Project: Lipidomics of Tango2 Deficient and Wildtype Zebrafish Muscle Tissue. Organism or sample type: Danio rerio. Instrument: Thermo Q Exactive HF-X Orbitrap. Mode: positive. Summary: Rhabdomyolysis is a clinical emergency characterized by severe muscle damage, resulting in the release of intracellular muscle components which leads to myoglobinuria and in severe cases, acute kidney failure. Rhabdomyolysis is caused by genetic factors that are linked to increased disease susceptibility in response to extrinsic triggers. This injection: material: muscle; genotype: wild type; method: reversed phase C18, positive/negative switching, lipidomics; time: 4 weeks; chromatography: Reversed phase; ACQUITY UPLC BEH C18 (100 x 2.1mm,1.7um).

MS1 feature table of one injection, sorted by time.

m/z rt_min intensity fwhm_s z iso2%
285.2425 11.25 4.9e6 6 - -
362.3265 11.25 4.8e6 20 - -
593.5143 11.25 4.2e6 10 - -
804.5522 11.25 3.9e6 18 - -
1574.4295 11.25 3.2e6 31 - -
963.9071 11.25 3.0e6 21 - -
1502.4110 11.25 2.6e6 19 - -
1797.4891 11.25 2.4e6 9 - -
882.6588 11.27 5.1e7 6 1 15
611.5415 11.27 3.4e7 8 1 -
311.2581 11.27 3.2e7 8 1 -
687.5553 11.27 2.5e7 6 1 -
766.5759 11.27 1.4e7 8 1 -
792.6700 11.27 1.3e7 8 1 -
732.5909 11.27 1.2e7 8 1 -
294.3157 11.27 9.3e6 6 - -
1297.8371 11.27 8.9e6 6 1 -
1484.1044 11.27 8.3e6 5 - -
823.6735 11.27 8.2e6 8 1 -
1510.1161 11.27 6.5e6 6 - -
701.6202 11.27 5.7e6 21 1 -
1486.1143 11.27 4.3e6 5 - -
735.6584 11.27 4.1e6 8 - -
681.6503 11.27 3.6e6 23 - -
806.6101 11.27 3.4e6 16 - -
268.2636 11.27 3.0e6 8 - -
1279.8274 11.27 2.8e6 5 - -
250.0533 11.27 2.3e6 8 - -
728.5599 11.29 3.7e7 15 1 -
916.6797 11.29 3.3e7 6 1 19
850.6314 11.29 2.9e7 9 1 -
615.4965 11.29 2.7e7 9 1 -
852.6478 11.29 1.9e7 10 1 -
561.5248 11.29 1.4e7 6 1 -
747.6395 11.29 1.2e7 4 - -
887.7020 11.29 1.0e7 6 1 -
832.5857 11.29 1.0e7 40 1 -
940.6783 11.29 8.8e6 6 1 -
364.2610 11.29 6.0e6 8 - -
1004.7102 11.29 5.7e6 5 - -
384.3264 11.29 4.9e6 25 - -
587.5386 11.29 4.9e6 8 - -
830.5711 11.29 4.0e6 33 - -
750.5453 11.29 3.6e6 15 - -
390.2771 11.29 3.3e6 11 - -
800.5816 11.32 2.9e7 23 1 -
809.6537 11.32 2.3e7 8 - -
659.5612 11.32 1.9e7 6 - -
846.5997 11.32 1.6e7 6 1 -
655.5296 11.32 1.2e7 13 1 -
791.6644 11.32 1.0e7 5 - -
677.5107 11.32 1.0e7 5 1 -
942.6920 11.32 9.0e6 6 1 -
598.5776 11.32 7.8e6 5 - -
724.5265 11.32 7.3e6 5 - -
631.4701 11.32 5.3e6 8 - -
240.2323 11.32 5.2e6 25 - -
964.9223 11.32 3.8e6 23 1 -
641.5117 11.34 2.8e7 6 1 -
714.5423 11.34 1.3e7 6 1 -
848.6537 11.34 1.3e7 6 1 -
843.6942 11.34 1.1e7 5 - -
792.5916 11.34 7.4e6 31 - -
766.6558 11.34 7.3e6 5 - -
657.4854 11.34 5.5e6 5 - -
1501.4121 11.34 3.5e6 34 - -
353.3053 11.34 3.3e6 11 - -
1798.4863 11.34 2.9e6 143 - -
1647.4501 11.34 2.6e6 26 1 -
313.2737 11.36 4.6e7 16 1 -
734.6061 11.36 4.4e7 8 1 14
636.5570 11.36 4.4e7 8 - -
610.5409 11.36 3.2e7 11 - -
679.5670 11.36 3.0e7 5 1 -
783.6398 11.36 2.8e7 8 1 -
966.6955 11.36 1.4e7 19 1 -
340.2928 11.36 1.3e7 15 - -
795.6293 11.36 1.2e7 14 - -
751.5236 11.36 9.6e6 13 1 -
755.5766 11.36 7.2e6 14 - -
1560.2361 11.36 7.0e6 10 1 -
1490.1532 11.36 6.6e6 10 1 82
631.5299 11.36 6.3e6 13 - -
563.5386 11.36 6.0e6 5 - -
613.5549 11.36 5.8e6 8 - -
1533.1762 11.36 3.0e6 9 - -
826.5725 11.38 3.1e7 13 - -
1522.1873 11.38 2.7e7 8 1 -
1562.2100 11.38 1.8e7 10 1 58
1574.2101 11.38 1.8e7 5 1 -
1536.2017 11.38 1.3e7 10 1 -
1546.1797 11.38 1.1e7 6 1 -
1626.2460 11.38 8.3e6 9 1 -
800.5530 11.38 7.7e6 11 - -
1608.1993 11.38 6.6e6 6 - -
1542.1772 11.38 6.2e6 6 1 69
1520.1693 11.38 6.2e6 11 - -
1570.1872 11.38 6.0e6 8 - -
769.6131 11.38 5.1e6 8 - -
1496.1694 11.38 4.9e6 6 - -
1596.1873 11.38 4.6e6 10 - -
730.5682 11.38 4.6e6 11 - -
643.5667 11.38 4.2e6 5 - -
1652.2593 11.38 3.8e6 5 - -
1572.1902 11.40 1.8e7 8 - -
1610.2394 11.40 1.0e7 8 1 80
218.8480 11.40 9.7e6 13 - -
1585.2045 11.40 9.6e6 8 1 -
524.3718 11.40 8.0e6 9 - -
1557.2288 11.40 7.5e6 6 - -
226.1204 11.40 3.1e6 9 - -
1598.2097 11.42 2.1e7 8 1 80
643.5292 11.42 1.8e7 9 1 -
218.8440 11.42 1.3e7 9 - -
1516.1696 11.42 1.2e7 9 1 38
1587.7111 11.42 7.3e6 6 2 -
643.6065 11.42 7.0e6 13 - -
805.6562 11.42 5.1e6 14 - -
1590.2418 11.42 3.5e6 23 - -
679.4345 11.42 3.0e6 5 - -
1573.2770 11.44 2.9e7 6 1 34
1628.2624 11.44 2.6e7 9 1 50
794.6226 11.44 2.3e7 15 - -
827.5780 11.44 1.7e7 11 1 -
661.5600 11.44 1.1e7 8 - -
1606.2722 11.44 9.0e6 10 - -
804.5941 11.44 8.4e6 6 1 -
1534.2148 11.44 7.8e6 11 - -
1588.7189 11.44 5.8e6 6 2 -
780.6378 11.44 4.8e6 5 - -
1755.3037 11.44 3.7e6 8 - -
1597.1933 11.44 3.4e6 8 - -
504.3449 11.44 3.3e6 6 - -
1547.2520 11.46 4.6e7 6 1 -
625.5185 11.46 2.0e7 8 1 -
902.6665 11.46 1.6e7 8 1 -
1780.3254 11.46 1.5e7 6 1 60
1566.1839 11.46 8.2e6 9 1 67
699.5953 11.46 7.9e6 6 - -
1521.2399 11.46 7.0e6 6 - -
968.7069 11.46 6.7e6 10 1 -
817.6480 11.48 4.7e7 8 1 -
773.6574 11.48 4.5e7 8 1 -
1600.2901 11.48 1.7e7 5 - -
642.5471 11.48 1.5e7 6 - -
754.6200 11.51 4.3e7 6 1 -
781.6209 11.51 3.1e7 5 1 -
808.5852 11.51 2.0e7 9 - -
833.6512 11.51 1.8e7 6 1 14
765.6469 11.51 1.3e7 6 1 -
836.5785 11.51 1.3e7 5 - -
862.6323 11.51 1.2e7 9 1 -
771.5530 11.51 1.2e7 5 - -
741.6269 11.51 1.0e7 5 - -
333.2790 11.51 7.4e6 5 - -
1594.1799 11.51 6.9e6 11 1 -
363.2898 11.51 6.6e6 8 - -
810.6397 11.51 6.0e6 6 - -
236.2375 11.51 5.1e6 5 - -
668.5652 11.51 4.2e6 5 - -
407.3161 11.51 3.5e6 6 - -
604.5041 11.51 2.4e6 8 - -
264.2688 11.53 4.1e7 6 1 -
588.5330 11.53 2.6e7 5 - -
645.5454 11.53 2.2e7 6 - -
662.5721 11.53 1.6e7 9 1 -
566.5507 11.53 1.5e7 5 1 -
824.6507 11.53 1.4e7 15 - -
667.5278 11.53 1.3e7 6 1 -
592.5667 11.53 1.2e7 6 - -
530.5302 11.53 1.1e7 6 - -
574.5558 11.53 9.3e6 6 - -
806.6497 11.53 6.8e6 6 - -
775.6437 11.53 6.8e6 5 - -
667.5663 11.53 5.9e6 5 - -
730.5736 11.53 4.5e6 6 - -
1530.1512 11.53 3.9e6 12 1 -
800.6507 11.53 3.3e6 5 - -
965.9303 11.53 2.4e6 23 - -
642.6039 11.55 1.5e7 14 - -
1806.3372 11.55 1.3e7 6 1 73
624.5927 11.55 1.1e7 13 1 -
1832.3427 11.55 8.1e6 5 1 -
367.3209 11.55 7.8e6 13 - -
643.5670 11.55 4.7e6 12 - -
681.5834 11.55 4.1e6 11 - -
795.5725 11.55 3.9e6 18 - -
600.5721 11.55 3.1e6 6 - -
481.1590 11.55 3.0e6 13 - -
549.4886 11.55 2.6e6 5 - -
384.1517 11.55 2.5e6 36 - -
772.5861 11.57 5.4e7 12 1 -
631.5664 11.57 5.0e7 9 1 11
796.5855 11.57 3.1e7 9 - -
1024.7348 11.57 2.4e7 6 1 18
1056.6838 11.57 2.4e7 6 1 34
754.5761 11.57 1.4e7 9 1 -
655.5657 11.57 1.3e7 8 - -
657.4859 11.57 1.1e7 8 1 -
649.5148 11.57 9.6e6 6 1 -
1560.1679 11.57 8.2e6 8 1 43
261.2214 11.57 7.0e6 8 - -
824.6115 11.57 5.9e6 8 - -
648.5568 11.57 5.3e6 10 - -
981.6377 11.57 5.2e6 5 - -
610.5408 11.59 4.7e7 8 1 10
627.5359 11.59 4.1e7 9 1 -
1764.2900 11.59 2.6e7 6 1 79
579.5351 11.59 2.4e7 6 1 -
720.5543 11.59 2.2e7 6 1 -
653.5505 11.59 1.6e7 14 1 -
569.5415 11.59 1.2e7 6 - -
1518.1502 11.59 1.1e7 6 1 -
1794.3432 11.59 8.5e6 5 1 70
609.5259 11.59 8.5e6 6 - -
218.8428 11.59 6.8e6 6 - -
345.3270 11.59 6.7e6 5 - -
644.5642 11.59 5.7e6 14 - -
1542.1494 11.59 5.3e6 5 - -
1821.3559 11.59 4.8e6 5 - -
1500.1453 11.59 4.6e6 5 - -
537.4888 11.59 4.3e6 27 - -
594.5668 11.59 4.2e6 5 - -
653.5129 11.59 3.2e6 5 - -
837.6858 11.61 4.6e7 6 1 17
848.6531 11.61 4.1e7 6 1 -
768.5522 11.61 3.5e7 8 1 -
589.5193 11.61 2.7e7 13 1 -
563.5041 11.61 1.5e7 15 1 -
624.5572 11.61 1.5e7 8 1 -
764.6415 11.61 1.2e7 8 - -
327.2895 11.61 1.0e7 17 1 -
752.5801 11.61 9.2e6 6 1 -
1522.1857 11.61 8.5e6 5 - -
1514.1136 11.61 7.9e6 6 1 -
308.2949 11.61 7.5e6 8 - -
639.5704 11.61 7.4e6 6 1 -
1466.1214 11.61 7.0e6 5 - -
1498.1401 11.61 6.4e6 5 - -
769.5893 11.61 6.0e6 6 - -
602.5871 11.61 5.8e6 5 - -
1526.1486 11.61 5.7e6 8 1 -
598.5411 11.61 5.7e6 6 - -
1544.1603 11.61 4.8e6 10 1 -
750.5908 11.61 3.9e6 17 - -
1548.2025 11.61 3.6e6 9 1 -
771.5768 11.61 3.3e6 10 - -
629.5122 11.63 1.0e7 15 1 -
870.6581 11.63 9.9e6 6 1 -
325.2738 11.63 9.8e6 8 - -
1462.1213 11.63 9.2e6 6 1 -
888.6458 11.63 7.5e6 14 1 -
1534.1820 11.63 5.5e6 9 1 70
695.5608 11.63 5.4e6 5 - -
603.4977 11.63 4.5e6 12 - -
719.5437 11.63 3.4e6 13 - -
716.5597 11.66 3.3e7 13 1 -
626.5873 11.66 2.8e7 6 1 -
651.5352 11.66 2.8e7 9 1 -
786.6434 11.66 2.2e7 6 1 -
845.6520 11.66 1.9e7 6 1 15
675.5551 11.66 1.4e7 6 1 -
759.5752 11.66 1.0e7 52 - -
666.5768 11.66 8.6e6 5 - -
712.5866 11.66 8.5e6 6 - -
791.6619 11.66 8.2e6 6 1 -
896.6748 11.66 6.4e6 8 1 -
833.5906 11.66 4.5e6 64 - -
794.6547 11.66 4.3e6 9 - -
861.6235 11.66 3.9e6 6 - -
924.7272 11.66 2.5e6 5 - -
707.5021 11.68 2.9e7 6 1 16
738.6252 11.68 1.6e7 6 1 -
311.2370 11.68 1.5e7 8 1 -
656.5660 11.68 8.9e6 12 - -
293.2265 11.68 7.6e6 9 - -
628.6022 11.68 7.5e6 5 - -
576.5719 11.68 6.6e6 8 - -
575.5400 11.68 4.3e6 14 - -
964.9220 11.68 3.7e6 46 - -
873.6978 11.68 2.8e6 29 - -
1133.3143 11.68 2.2e6 43 - -
795.6363 11.70 3.4e7 6 1 -
804.5917 11.70 3.2e7 5 1 -
787.6713 11.70 3.0e7 14 - -
387.2903 11.70 1.9e7 6 1 -
863.7027 11.70 1.3e7 6 1 -
639.5353 11.70 1.0e7 7 - -
849.6897 11.70 7.0e6 5 - -
756.6366 11.70 6.6e6 10 1 -
661.5167 11.70 6.5e6 5 - -
586.5553 11.70 4.9e6 5 - -
615.5355 11.70 4.6e6 20 - -
721.5948 11.70 2.9e6 29 - -
361.2740 11.72 2.6e7 8 1 -
310.3107 11.72 2.5e7 9 1 -
768.6359 11.72 2.3e7 6 1 12
282.2794 11.72 2.3e7 12 1 -
819.6359 11.72 1.3e7 6 - -
779.6629 11.72 1.3e7 14 1 -
852.6468 11.72 1.1e7 8 1 -
309.3266 11.72 6.9e6 9 - -
755.6453 11.72 6.8e6 5 - -
281.2954 11.72 6.1e6 9 - -
250.2532 11.72 3.9e6 10 - -
623.5030 11.72 3.5e6 10 - -
850.6285 11.72 2.8e6 12 - -
1575.2768 11.72 2.4e6 5 1 -
502.3112 11.72 2.3e6 22 - -
1311.8531 11.72 2.3e6 5 - -
780.5913 11.74 4.2e7 6 1 -
824.6149 11.74 2.4e7 8 1 14
808.6313 11.74 1.5e7 8 1 -
587.5489 11.74 6.7e6 9 - -
783.6366 11.74 5.7e6 5 - -
757.5587 11.74 5.2e6 36 - -
767.6612 11.74 3.2e6 6 - -
389.3058 11.74 3.1e6 16 - -
1579.2472 11.74 2.5e6 8 - -
738.5428 11.74 2.5e6 14 - -
1591.2479 11.74 2.4e6 6 - -
813.6859 11.76 4.0e7 6 1 -
818.6739 11.76 2.6e7 13 - -
1022.7493 11.76 1.4e7 6 - -
568.5666 11.76 1.1e7 6 1 -
821.6525 11.76 8.8e6 13 - -
550.5567 11.76 6.9e6 6 - -
976.6786 11.76 6.4e6 6 - -
658.6255 11.76 6.2e6 6 - -
938.6613 11.76 5.7e6 5 - -
742.5731 11.76 5.0e6 13 - -
718.5710 11.76 4.9e6 22 - -
835.6603 11.76 4.5e6 5 - -
483.3687 11.76 2.9e6 16 - -
697.5780 11.76 2.7e6 13 - -
836.6983 11.76 2.5e6 8 - -
805.6807 11.78 3.9e7 8 1 12
830.6263 11.78 1.8e7 5 1 25
1006.7270 11.78 1.5e7 6 1 -
889.7194 11.78 1.3e7 6 - -
612.5934 11.78 1.3e7 6 1 -
806.6078 11.78 1.1e7 8 1 -
240.2324 11.78 5.2e6 107 - -
565.4265 11.78 5.2e6 5 - -
593.5509 11.78 4.9e6 8 - -
907.7245 11.78 2.7e6 12 - -
682.6341 11.81 2.3e7 7 1 -
664.6250 11.81 1.6e7 7 1 -
844.6896 11.81 1.2e7 7 - -
810.6831 11.81 1.2e7 7 - -
641.5511 11.81 1.0e7 8 1 -
850.6679 11.81 1.0e7 9 1 -
828.6125 11.81 9.2e6 5 - -
942.6957 11.81 8.0e6 8 1 -
594.5829 11.81 7.9e6 9 1 -
646.6116 11.81 2.8e6 7 - -
663.5562 11.83 5.1e7 5 1 -
801.6602 11.83 2.4e7 9 - -
711.5551 11.83 1.2e7 7 1 -
856.6347 11.83 9.3e6 12 - -
333.2792 11.83 8.6e6 7 - -
685.5390 11.83 8.3e6 7 1 -
822.5994 11.83 7.7e6 8 1 -
681.5836 11.83 4.9e6 8 - -
1562.2554 11.83 3.2e6 12 - -
796.6197 11.85 4.2e7 7 1 -
657.5829 11.85 3.9e7 8 1 12
944.7095 11.85 2.5e7 8 1 21
407.3162 11.85 2.0e7 7 1 -
820.5846 11.85 1.8e7 8 1 -
780.6469 11.85 1.1e7 8 - -
1548.2781 11.85 8.3e6 5 - -
487.2828 11.85 8.1e6 5 1 -
737.5454 11.85 4.8e6 5 - -
641.5875 11.85 4.2e6 5 - -
351.2900 11.85 3.5e6 5 - -
625.5189 11.85 3.2e6 18 - -
770.6065 11.85 3.2e6 9 - -
754.5389 11.85 2.3e6 26 - -
638.6095 11.87 3.5e7 13 1 10
562.5567 11.87 2.0e7 7 1 -
819.6770 11.87 1.4e7 12 - -
693.5440 11.87 1.3e7 7 1 -
620.5986 11.87 7.0e6 14 1 -
678.6191 11.87 4.5e6 5 - -
655.5286 11.87 3.5e6 16 - -
586.5756 11.87 3.2e6 9 - -
361.2743 11.89 3.5e7 7 1 -
683.5018 11.89 2.4e7 7 1 14
970.7269 11.89 2.3e7 7 1 -
671.5623 11.89 2.0e7 7 1 -
688.5893 11.89 1.6e7 7 - -
651.5578 11.89 1.6e7 5 - -
287.2374 11.89 1.5e7 7 - -
878.6639 11.89 1.5e7 8 1 -
269.2268 11.89 1.2e7 7 - -
968.7113 11.89 6.9e6 8 1 -
647.6718 11.89 6.4e6 7 - -
910.6909 11.89 5.2e6 8 1 -
666.6392 11.89 4.3e6 7 - -
